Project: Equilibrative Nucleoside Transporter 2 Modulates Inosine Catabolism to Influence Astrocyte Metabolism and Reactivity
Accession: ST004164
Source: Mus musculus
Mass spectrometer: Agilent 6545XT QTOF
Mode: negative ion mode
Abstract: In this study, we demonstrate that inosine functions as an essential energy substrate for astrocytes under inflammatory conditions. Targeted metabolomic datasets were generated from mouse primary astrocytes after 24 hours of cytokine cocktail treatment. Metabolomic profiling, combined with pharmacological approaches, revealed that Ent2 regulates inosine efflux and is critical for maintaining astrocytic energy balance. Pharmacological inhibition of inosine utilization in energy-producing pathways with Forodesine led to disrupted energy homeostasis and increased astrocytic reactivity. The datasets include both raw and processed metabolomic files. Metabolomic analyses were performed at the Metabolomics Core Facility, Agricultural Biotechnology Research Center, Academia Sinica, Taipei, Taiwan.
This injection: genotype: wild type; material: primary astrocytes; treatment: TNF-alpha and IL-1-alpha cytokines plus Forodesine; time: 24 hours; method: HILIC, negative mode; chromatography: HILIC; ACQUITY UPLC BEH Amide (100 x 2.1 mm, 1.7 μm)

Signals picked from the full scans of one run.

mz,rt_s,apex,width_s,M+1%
115.0,281,2.0e3,5,-
71.0,281,1.7e3,6,-
73.0,281,1.2e3,4,-
89.0,281,6.6e2,5,-
133.0,281,1.9e3,5,-
160.1,282,5.0e2,2,-
157.0,288,7.3e2,27,-
81.0,291,1.8e3,4,-
386.0,291,1.2e3,3,-
79.0,292,2.8e3,4,-
434.1,292,3.7e2,3,-
141.0,300,9.2e2,27,-
346.1,301,2.5e3,3,-
662.1,307,7.0e2,3,-
540.0,307,4.7e2,2,-
606.1,308,7.3e3,3,13
121.0,308,2.0e3,6,-
644.0,308,6.2e2,3,-
628.1,308,4.0e2,2,-
146.0,308,3.8e3,3,-
190.0,308,9.9e2,4,-
97.0,309,6.2e3,3,-
80.0,309,7.8e2,2,-
116.9,309,6.2e2,4,-
333.1,309,1.7e3,4,-
157.0,312,4.6e2,3,-
66.0,312,4.3e2,15,-
95.0,313,1.0e3,52,-
173.0,314,1.6e3,20,-
487.1,314,4.6e2,3,-
136.9,314,4.6e2,15,-
154.9,314,1.5e3,16,-
255.2,314,4.6e2,39,-
78.0,315,3.6e2,16,-
62.0,315,5.0e2,16,-
323.0,316,3.9e3,3,-
190.0,316,1.6e3,4,-
77.0,316,1.1e3,11,-
79.0,317,3.5e4,3,-
146.0,317,4.7e3,4,12
210.0,317,1.5e3,2,-
248.0,317,8.2e2,3,-
63.0,317,4.2e2,3,-
232.0,317,5.8e2,3,-
176.9,318,5.7e2,6,-
77.0,318,4.5e3,62,-
524.1,318,6.7e2,3,-
129.0,319,5.5e2,2,-
85.0,319,3.0e3,3,-
173.0,319,1.8e3,6,-
136.9,320,4.3e2,6,-
445.1,320,1.5e3,3,-
347.0,321,2.5e4,3,7
385.0,321,1.0e3,3,-
369.0,321,5.1e2,3,-
66.0,322,3.7e2,8,-
78.0,323,3.9e2,3,-
194.9,323,7.2e2,17,-
165.0,324,6.0e2,4,-
229.0,324,4.6e2,3,-
196.9,325,7.9e2,6,-
232.9,326,9.4e2,8,-
292.9,327,4.6e3,6,-
278.9,327,3.3e3,4,-
63.0,327,2.8e3,8,-
414.8,327,1.4e3,4,-
174.9,327,1.4e3,4,-
254.9,327,1.2e3,4,-
216.9,327,8.2e2,9,-
99.0,327,7.4e2,6,-
314.9,327,6.8e2,6,-
199.0,327,6.4e2,5,-
234.9,327,5.7e2,6,-
412.9,327,5.3e2,6,-
512.8,327,4.8e2,4,-
181.0,327,4.2e2,4,-
79.0,327,4.6e5,9,0
97.0,327,1.6e5,5,-
194.9,327,1.9e4,5,-
176.9,327,8.7e3,5,-
236.9,327,4.0e3,4,-
334.9,327,1.2e3,4,-
156.9,327,9.9e2,4,-
428.9,327,7.3e2,6,-
296.9,327,6.3e2,4,-
260.9,327,5.7e2,5,-
314.9,327,5.5e2,4,-
488.9,327,5.4e2,4,-
158.9,327,5.2e2,6,-
390.9,328,1.1e3,6,-
330.9,328,7.6e2,8,-
198.9,328,3.9e2,12,-
354.1,329,2.8e3,3,-
426.0,329,1.5e4,3,8
524.0,330,4.9e2,3,-
178.9,331,1.8e3,8,-
322.0,331,6.8e2,3,-
140.0,333,3.3e3,4,-
167.0,334,4.6e3,3,-
185.0,334,1.8e3,3,-
85.0,337,5.3e2,43,-
338.1,338,1.7e3,3,-
101.0,338,4.3e2,6,-
66.0,338,3.9e2,17,-
73.0,339,8.5e2,4,-
194.9,341,1.2e3,3,-
153.0,341,4.4e2,2,-
103.0,342,5.3e2,7,-
111.0,343,6.2e3,15,6
129.0,343,1.8e3,14,-
147.0,343,1.7e3,8,-
362.6,343,1.1e3,3,-
59.0,343,4.1e2,11,-
726.1,343,1.6e3,2,-
403.0,343,1.5e3,3,-
87.0,344,8.1e3,15,-
168.0,344,3.2e3,6,-
194.9,344,1.1e3,2,-
242.1,344,5.7e2,5,-
85.0,345,4.8e3,15,-
191.0,346,9.2e3,17,-
255.2,346,4.2e2,246,-
234.9,347,6.0e2,16,-
337.0,347,5.0e2,14,-
295.0,347,1.6e3,21,-
294.0,347,5.9e2,19,-
192.0,348,7.1e2,15,-
610.1,348,4.9e2,3,-
174.9,349,1.4e3,15,-
165.0,349,5.1e2,8,-
154.9,351,4.7e2,7,-
592.1,353,9.2e2,2,-
201.0,354,3.7e2,2,-
506.0,355,3.6e4,4,6
426.0,355,7.3e2,4,-
543.9,355,9.8e2,4,-
579.0,356,2.8e3,2,-
528.0,356,8.3e2,5,-
78.0,356,4.0e2,10,-
158.9,356,3.8e2,2,-
320.1,358,1.2e4,3,10
302.1,358,8.0e3,3,10
240.1,358,2.9e3,3,-
216.1,358,1.1e3,3,-
196.1,358,5.3e2,2,-
128.0,358,5.2e2,2,-
110.0,358,2.2e3,3,-
442.0,364,9.6e2,4,-
259.0,364,4.1e2,2,-
436.1,365,8.2e2,3,-
176.9,367,7.5e2,15,-
116.9,367,6.6e2,14,-
59.0,367,5.6e2,16,-
141.0,367,5.7e2,12,-
173.0,368,1.2e3,9,-
194.9,368,1.3e3,14,-
136.9,368,3.5e2,2,-
197.0,369,4.4e2,9,-
66.0,369,3.8e2,20,-
164.0,369,3.6e2,5,-
234.0,370,3.7e2,17,-
79.0,370,9.8e3,11,-
174.9,370,7.6e2,3,-
483.0,371,3.9e3,3,-
435.1,371,6.9e2,5,-
504.9,371,3.6e2,2,-
520.9,371,3.6e2,2,-
403.6,373,8.3e2,5,-
611.1,374,3.7e4,3,14
305.1,374,2.2e3,4,-
306.1,374,1.0e3,4,-
272.1,374,1.0e3,3,-
305.6,374,8.2e2,3,-
649.1,374,6.8e2,4,-
128.0,374,3.8e2,3,-
633.1,374,8.2e2,4,-
304.1,374,5.0e2,4,-
145.1,381,7.0e2,7,-
482.0,382,9.4e2,5,-
77.0,382,1.1e3,244,-
79.0,384,5.0e3,2,-
535.1,384,6.5e2,4,-
79.0,388,4.9e3,5,-
522.0,389,1.4e3,6,-
85.0,390,1.3e3,23,-
295.0,391,5.3e2,18,-
79.0,396,3.7e3,14,-
197.0,399,7.2e2,23,-
85.0,405,6.8e2,3,-
197.0,405,8.9e2,8,-
85.0,411,5.3e2,6,-
79.0,411,2.4e3,4,-
85.0,413,5.3e2,3,-
99.9,415,3.9e2,13,-
195.9,416,3.8e2,39,-
79.0,416,2.5e3,5,-
85.0,421,5.0e2,2,-
417.1,421,3.5e2,24,-
79.0,421,2.0e3,4,-
85.0,424,5.5e2,3,-
165.0,425,7.2e2,191,-
79.0,426,2.1e3,2,-
197.0,427,1.1e3,24,-
85.0,429,5.3e2,6,-
79.0,431,2.0e3,6,-
99.9,432,4.0e2,16,-
85.0,432,5.2e2,4,-
79.0,435,1.9e3,3,-
79.0,437,1.7e3,3,-
85.0,437,5.5e2,3,-
85.0,439,5.2e2,3,-
197.0,442,1.1e3,10,-
85.0,443,4.5e2,4,-
121.0,444,2.2e3,351,-
197.0,445,9.8e2,2,-
79.0,446,1.5e3,3,-
99.9,448,3.6e2,17,-
164.0,449,3.6e2,17,-
176.9,451,1.0e3,80,-
272.9,451,4.5e2,42,-
79.0,452,1.7e3,5,-
435.1,452,5.3e2,30,-
195.9,453,4.6e2,33,-
85.0,454,5.0e2,20,-
116.9,455,9.3e2,180,-
62.0,457,5.9e2,56,-
79.0,458,1.5e3,5,-
79.0,462,1.3e3,2,-
234.0,463,6.5e2,81,-
79.0,463,1.4e3,3,-
234.0,466,6.8e2,11,-
85.0,471,4.6e2,6,-
156.9,474,3.8e2,15,-
265.1,474,3.8e2,5,-
234.0,478,5.9e2,3,-
194.9,479,2.3e3,147,-
79.0,482,1.2e3,3,-
197.0,483,1.2e3,36,-
79.0,485,1.3e3,4,-
195.9,490,4.0e2,46,-
85.0,490,4.8e2,27,-
79.0,491,1.2e3,5,-
272.9,492,6.1e2,56,-
234.0,492,7.3e2,14,-
197.0,494,1.3e3,9,-
79.0,495,1.1e3,2,-
197.0,497,1.1e3,2,-
79.0,498,1.0e3,4,-
259.6,499,6.3e2,36,-
234.0,500,7.0e2,9,-
436.1,500,3.6e2,11,-
120.0,501,3.9e2,11,-
344.0,504,3.6e2,29,-
79.0,506,1.3e3,7,-
234.0,508,5.9e2,4,-
85.0,508,4.3e2,23,-
435.1,509,1.3e3,40,-
252.0,509,4.4e2,47,-
483.7,510,4.4e2,14,-
156.9,512,3.5e2,7,-
79.0,513,9.7e2,4,-
234.0,513,7.3e2,9,-
179.0,515,4.0e2,41,-
197.0,517,1.3e3,21,-
174.0,519,6.0e2,239,-
683.3,520,1.0e3,16,-
79.0,520,9.4e2,8,-
234.0,520,4.5e2,2,-
154.9,520,4.7e3,240,-
234.0,523,5.8e2,4,-
173.0,525,6.1e3,299,-
234.0,527,7.0e2,4,-
155.9,527,6.1e2,230,-
79.0,529,9.8e2,10,-
175.0,529,5.8e2,151,-
197.0,533,1.4e3,21,-
234.0,536,7.1e2,11,-
97.0,537,3.7e2,18,-
483.4,538,3.7e2,7,-
120.0,539,3.8e2,19,-
478.1,539,3.5e2,4,-
79.0,541,9.3e2,4,-
83.0,541,4.2e2,14,-
197.0,543,9.9e2,3,-
234.0,543,6.7e2,4,-
85.0,544,4.1e2,30,-
197.0,545,1.2e3,13,-
79.0,545,9.9e2,8,-
234.0,547,5.8e2,5,-
97.0,548,4.0e2,6,-
483.7,550,4.0e2,13,-
79.0,551,9.9e2,4,-
156.9,551,3.9e2,50,-
83.0,552,4.1e2,4,-
234.0,553,6.2e2,6,-
234.0,558,5.6e2,5,-
83.0,558,3.8e2,13,-
119.0,560,2.6e3,421,13
79.0,561,9.0e2,5,-
234.0,562,6.4e2,4,-
179.0,563,3.8e2,7,-
197.0,564,1.2e3,9,-
120.0,566,3.8e2,15,-
478.1,567,3.8e2,16,-
197.0,568,1.2e3,7,-
79.0,569,8.0e2,4,-
79.0,571,9.2e2,7,-
303.5,573,3.9e2,24,-
97.0,574,4.0e2,10,-
234.0,574,5.3e2,4,-
85.0,574,5.0e2,16,-
208.0,574,3.9e2,31,-
484.1,574,3.6e2,8,-
477.7,576,5.1e2,47,-
234.0,576,5.6e2,3,-
463.1,577,3.5e2,6,-
234.0,581,5.4e2,5,-
120.0,581,4.6e2,5,-
79.0,582,1.0e3,11,-
197.0,583,1.2e3,13,-
234.0,586,5.5e2,4,-
478.1,586,4.0e2,7,-
179.0,587,3.6e2,10,-
234.0,590,6.2e2,7,-
120.0,590,4.6e2,5,-
197.0,591,1.1e3,5,-
79.0,593,7.7e2,6,-
234.0,595,5.5e2,4,-
197.0,595,1.1e3,2,-
463.1,599,3.6e2,7,-
195.9,599,3.8e2,2,-
79.0,600,8.0e2,4,-
79.0,602,7.3e2,4,-
234.0,604,6.1e2,7,-
197.0,606,1.1e3,9,-
120.0,606,4.4e2,2,-
463.0,606,4.1e2,17,-
234.0,606,6.0e2,3,-
234.0,609,5.8e2,6,-
197.0,611,1.1e3,4,-
301.0,611,3.5e2,5,-
79.0,612,8.0e2,4,-
120.0,614,4.8e2,8,-
78.0,615,7.1e2,187,-
234.0,615,5.8e2,7,-
255.2,616,4.1e2,84,-
469.1,619,3.5e2,14,-
79.0,623,7.7e2,4,-
234.0,626,6.8e2,8,-
120.0,627,4.4e2,9,-
197.0,628,1.2e3,10,-
234.0,628,5.7e2,4,-
79.0,628,7.8e2,23,-
232.9,629,1.5e3,226,-
257.0,631,4.9e2,203,-
489.4,632,3.8e2,6,-
197.0,632,1.1e3,5,-
303.5,632,4.4e2,68,-
234.0,633,7.3e2,5,-
79.0,634,5.6e2,6,-
234.0,635,5.8e2,2,-
136.9,637,1.6e3,231,-
234.0,638,6.8e2,2,-
234.0,639,5.1e2,2,-
234.0,643,6.8e2,2,-
199.0,645,5.2e2,165,-
120.0,645,4.9e2,12,-
463.1,646,5.2e2,32,-
477.4,647,3.7e2,3,-
120.0,649,4.6e2,5,-
197.0,650,1.2e3,18,-
79.0,650,7.4e2,14,-
234.0,651,6.1e2,4,-
120.0,655,4.6e2,4,-
234.0,656,7.1e2,7,-
517.1,656,3.8e2,9,-
120.0,659,4.4e2,5,-
508.1,660,3.7e2,18,-
95.0,661,2.1e3,370,-
156.9,662,3.9e2,115,-
79.0,662,7.0e2,28,-
234.0,663,6.3e2,6,-
120.0,664,5.9e2,5,-
463.1,664,5.2e2,27,-
77.0,665,1.0e4,333,-
234.0,666,7.1e2,5,-
120.0,669,5.8e2,2,-
234.0,671,6.8e2,3,-
292.9,672,5.4e2,169,-
234.0,673,6.8e2,4,-
258.9,673,6.7e2,167,-
265.1,673,4.8e2,196,-
120.0,676,6.3e2,2,-
79.0,678,8.0e2,7,-
237.6,678,4.1e2,7,-
456.1,678,3.9e2,6,-
189.0,678,6.3e2,165,-
489.7,679,3.6e2,8,-
234.0,679,7.2e2,4,-
233.0,680,3.8e2,41,-
